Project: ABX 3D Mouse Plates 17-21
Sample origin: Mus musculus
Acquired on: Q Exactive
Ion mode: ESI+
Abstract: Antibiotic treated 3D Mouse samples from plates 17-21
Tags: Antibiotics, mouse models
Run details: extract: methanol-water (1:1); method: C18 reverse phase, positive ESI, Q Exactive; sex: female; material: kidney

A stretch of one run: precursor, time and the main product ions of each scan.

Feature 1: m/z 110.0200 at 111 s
69.9342   125, 72.9372   113, 77.9990   144, 79.0544   61, 87.0041   999, 96.0095   92

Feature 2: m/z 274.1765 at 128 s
90.0550   345, 132.0767   999, 274.1764   353

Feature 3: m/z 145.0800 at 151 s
84.9599   65, 97.0077   75, 104.0086   43, 117.0698   43, 122.0192   999

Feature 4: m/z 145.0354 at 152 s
84.9598   120, 97.0076   76, 104.0083   41, 117.0696   44, 122.0192   999

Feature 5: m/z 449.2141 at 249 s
125.9363   76, 151.0033   78, 236.1639   73, 449.2082   999

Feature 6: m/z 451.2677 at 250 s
52.9403   41, 78.8807   49, 96.0332   54, 191.7675   51, 391.0574   52, 398.9109   51, 440.0782   56, 451.2659   999

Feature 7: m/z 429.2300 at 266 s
65.0432   45, 429.2276   999

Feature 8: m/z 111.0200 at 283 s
55.9350   46, 69.9343   186, 70.9421   222, 70.9581   295, 77.9989   82, 87.0041   481, 88.0042   999, 88.9524   103, 88.9684   109, 89.0019   154, 97.0095   458, 98.0071   75

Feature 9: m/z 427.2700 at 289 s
51.9075   11, 81.0699   14, 84.0639   16, 91.0936   13, 91.9150   17, 120.1502   13, 368.2783   18, 424.1903   17, 427.2651   999

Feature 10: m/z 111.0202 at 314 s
55.0548   42, 55.9348   42, 69.9343   128, 70.9421   241, 70.9581   273, 72.9373   43, 77.9990   100, 87.0041   694, 88.0043   999, 88.9525   104, 88.9685   82, 89.0020   150, 97.0095   412, 98.0073   72

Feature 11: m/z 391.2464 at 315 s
53.9803   551, 76.9261   755, 81.0698   844, 93.0702   810, 129.0545   999, 145.1012   867, 148.8868   760, 155.0066   776, 175.8789   702, 323.0092   799

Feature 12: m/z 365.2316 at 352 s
55.0549   133, 67.0547   69, 71.0858   365, 81.0700   53, 83.0496   154, 85.0649   222, 91.0545   163, 95.0495   64, 97.0649   101, 99.0806   370, 101.0601   135, 105.0704   145, 111.0441   587, 115.0756   158, 127.0757   67, 129.0548   258, 131.0856   73, 133.0645   55, 143.0711   126, 151.1120   110, 155.0857   65, 157.1016   123, 171.1174   138, 177.0916   62, 187.1481   67, 189.1278   210, 199.1110   240, 201.0918   166, 205.1590   159, 207.1384   120, 217.1231   183, 235.1325   296, 315.1956   133, 333.2085   127, 347.2233   68, 365.2295   999
